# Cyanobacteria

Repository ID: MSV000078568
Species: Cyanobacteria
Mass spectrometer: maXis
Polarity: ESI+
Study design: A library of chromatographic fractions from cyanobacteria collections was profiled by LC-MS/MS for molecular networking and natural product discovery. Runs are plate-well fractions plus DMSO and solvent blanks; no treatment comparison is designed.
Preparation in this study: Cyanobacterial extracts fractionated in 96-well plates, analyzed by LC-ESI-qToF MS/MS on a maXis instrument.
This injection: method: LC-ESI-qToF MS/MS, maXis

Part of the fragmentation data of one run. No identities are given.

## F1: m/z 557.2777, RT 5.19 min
171.018 46
209.010 48
232.098 48
239.238 266
240.242 116
257.246 76
313.274 999
314.276 118
331.283 284
332.286 122
424.226 41
519.492 53
540.289 61

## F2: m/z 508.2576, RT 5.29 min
149.055 526
164.108 979
165.107 957
165.134 599
348.222 505
363.155 557
363.239 589
368.245 578
374.224 852
375.235 999
376.204 778
414.236 568
435.320 610
467.802 505
487.750 557
491.274 842
492.261 621
506.275 873

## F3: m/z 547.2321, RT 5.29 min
135.043 805
136.030 479
140.075 653
178.056 500
179.960 449
188.825 602
242.155 449
291.053 520
330.252 490
398.228 530
435.208 734
467.118 469
479.674 540
488.700 449
501.987 479
511.272 846
539.261 449
545.358 999

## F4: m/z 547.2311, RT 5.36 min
117.090 359
135.045 694
152.072 897
153.055 431
177.165 407
237.204 419
246.186 515
248.094 586
289.094 413
358.238 987
397.146 425
497.261 622
511.275 999
512.292 856
513.289 371
530.256 395
544.260 413
545.298 419

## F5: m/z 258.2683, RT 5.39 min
121.071 500
123.076 415
123.120 686
128.064 407
145.846 432
147.115 432
161.130 423
179.155 423
179.960 440
189.164 440
190.165 686
200.929 398
218.929 415
223.139 415
237.907 660
252.031 432
256.263 999
256.303 567

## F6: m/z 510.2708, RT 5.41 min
164.104 107
186.081 137
202.064 103
250.073 88
251.100 70
279.178 73
311.282 80
383.238 71
396.209 103
400.133 74
400.173 71
436.253 192
439.265 85
444.785 69
469.204 67
471.845 70
490.270 172
508.279 999

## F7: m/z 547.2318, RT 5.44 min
67.991 158
135.041 228
234.078 225
235.075 142
244.011 150
247.142 142
268.966 142
297.149 150
352.663 150
358.239 144
419.125 139
420.245 153
432.281 144
515.729 197
528.300 150
545.316 999
545.417 153
545.626 147

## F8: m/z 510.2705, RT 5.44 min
129.059 446
164.106 651
223.132 767
235.131 482
346.235 437
371.149 419
380.201 446
388.190 437
400.218 455
406.067 535
406.236 455
428.193 446
434.873 437
438.255 482
461.309 544
491.287 580
494.353 419
508.279 999

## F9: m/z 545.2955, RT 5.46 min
136.031 325
152.068 491
153.059 285
164.105 348
201.169 302
234.074 782
248.092 343
271.065 302
288.083 297
334.242 377
335.246 297
370.221 291
432.273 999
433.267 628
488.833 325
523.295 302
527.320 394
542.300 697

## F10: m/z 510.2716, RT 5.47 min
109.101 270
118.059 265
164.105 999
168.103 413
169.106 290
186.090 566
223.134 290
224.142 290
261.016 265
337.993 290
346.231 316
385.982 270
396.216 606
400.205 316
414.227 270
465.559 357
504.269 275
508.279 739

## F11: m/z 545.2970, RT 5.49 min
234.075 484
235.074 140
289.111 106
334.236 311
335.238 156
382.242 96
385.657 100
388.283 208
414.726 89
432.270 999
433.271 113
505.234 91
507.240 81
511.285 101
527.311 151
528.307 103
542.294 150
543.312 137

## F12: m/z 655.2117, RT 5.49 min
144.927 368
495.235 454
504.211 427
510.222 421
519.211 348
523.196 526
524.201 684
524.255 381
525.219 388
539.230 447
540.235 717
551.223 362
553.201 572
554.212 434
554.255 460
568.227 999
593.286 381
614.387 421

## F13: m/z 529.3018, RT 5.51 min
106.063 277
204.966 271
230.053 271
235.048 288
237.143 316
300.116 333
322.962 282
374.876 271
388.154 288
396.244 378
424.924 288
428.283 819
429.283 677
431.150 288
459.246 277
508.020 305
526.327 999
527.326 745

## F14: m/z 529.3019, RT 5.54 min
148.077 159
227.113 162
257.082 166
347.113 173
366.242 187
383.210 173
394.204 180
416.329 166
428.271 767
429.284 294
443.254 194
464.242 238
470.104 166
489.801 173
495.273 204
526.322 999
526.785 169
527.323 815

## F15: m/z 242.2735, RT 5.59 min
112.953 323
115.038 362
143.998 346
162.972 999
180.192 386
182.013 315
187.025 283
202.025 338
224.059 338
230.219 315
231.141 378
240.233 330

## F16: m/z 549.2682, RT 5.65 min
164.109 236
174.049 259
176.064 999
201.122 760
231.062 176
243.151 196
245.088 388
246.093 358
252.091 199
367.158 634
368.233 196
383.226 249
396.213 524
405.171 202
408.216 199
433.214 179
546.307 206
547.250 206

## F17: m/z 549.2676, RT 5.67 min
121.074 312
164.107 638
176.066 922
177.069 597
238.075 361
264.085 305
278.081 451
285.119 319
331.041 395
367.158 818
368.156 701
374.238 486
382.225 444
396.213 999
408.247 333
504.282 312
536.271 347
546.307 333

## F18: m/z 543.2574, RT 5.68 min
164.107 385
167.093 239
195.109 239
213.111 234
221.155 234
266.036 239
385.235 326
406.765 266
412.187 342
413.180 385
430.198 999
430.260 234
431.201 304
432.279 309
468.104 266
469.267 255
533.151 315
541.344 250

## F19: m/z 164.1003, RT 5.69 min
75.969 409
106.065 463
108.054 345
117.061 400
118.069 409
120.083 363
121.065 726
123.080 454
124.084 708
132.080 436
133.093 717
134.059 926
135.062 418
135.080 545
147.163 491
149.083 999
149.106 363
162.094 427

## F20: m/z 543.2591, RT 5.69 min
164.109 183
190.083 241
211.039 229
236.056 179
280.230 187
288.137 212
290.086 266
315.096 175
319.783 175
333.166 191
342.151 217
375.231 175
412.185 308
417.222 179
430.197 999
465.215 187
489.483 187
511.332 212

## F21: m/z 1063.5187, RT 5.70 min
164.106 137
346.238 287
374.235 225
377.114 140
378.130 134
395.127 166
414.220 118
527.303 309
549.291 346
550.298 204
559.246 999
560.253 449
561.249 119
565.266 263
578.268 121
699.296 246
881.433 180
887.439 118

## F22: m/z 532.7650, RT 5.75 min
164.108 305
186.086 210
187.091 95
220.043 76
223.130 309
224.132 243
225.136 134
346.148 83
347.239 79
374.230 157
398.220 218
399.219 85
414.219 77
415.228 155
416.233 385
417.234 127
529.314 999
530.315 551

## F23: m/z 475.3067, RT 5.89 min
109.099 105
115.038 79
127.040 124
145.048 335
183.060 79
239.139 81
239.236 309
240.244 81
257.241 110
313.273 999
314.274 130
344.223 258
381.268 88
382.143 82
397.297 103
428.719 97
456.206 100
458.312 82

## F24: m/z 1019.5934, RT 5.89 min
186.088 69
223.130 85
396.214 84
414.224 577
415.229 146
515.321 183
527.309 999
528.312 439
529.310 59

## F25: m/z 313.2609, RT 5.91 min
121.062 320
156.035 92
164.107 89
176.080 89
183.140 93
213.115 110
214.115 78
222.055 87
222.117 78
231.127 139
270.119 89
272.142 392
281.145 714
281.193 89
282.150 201
287.131 146
290.151 999
292.141 80

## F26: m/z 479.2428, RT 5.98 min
138.088 989
163.053 571
243.082 530
298.811 571
304.132 601
314.271 520
320.114 571
367.034 652
393.268 540
407.307 581
439.491 520
443.284 999
452.816 632
457.227 530
457.759 520
462.741 561
476.330 611
476.794 520

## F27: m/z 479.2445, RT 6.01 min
120.082 624
135.057 694
166.086 722
298.133 749
310.937 624
314.269 722
327.656 763
342.261 624
353.081 638
376.257 736
398.200 805
406.235 638
411.167 680
418.687 653
444.291 875
456.686 777
469.698 653
477.283 999

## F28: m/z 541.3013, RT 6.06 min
164.113 717
166.094 717
171.021 781
243.085 781
346.239 999
353.325 704
411.677 640
412.187 960
422.262 832
427.254 653
441.894 666
455.264 666
458.237 679
469.854 691
489.471 640
490.740 832
498.990 884
507.505 845

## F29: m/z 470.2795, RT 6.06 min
148.099 77
204.124 95
229.061 77
231.150 77
244.154 107
254.158 96
296.131 81
302.988 78
329.261 116
378.101 93
400.779 90
407.275 90
408.296 83
434.147 80
442.309 999
443.310 291
444.312 98
452.281 107

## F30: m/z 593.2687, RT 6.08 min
109.101 127
166.080 277
197.071 127
247.109 144
248.090 536
261.122 142
270.138 144
504.783 142
523.618 125
543.318 232
544.271 249
552.308 132
558.320 284
561.285 187
562.286 169
582.588 127
590.822 127
591.284 999
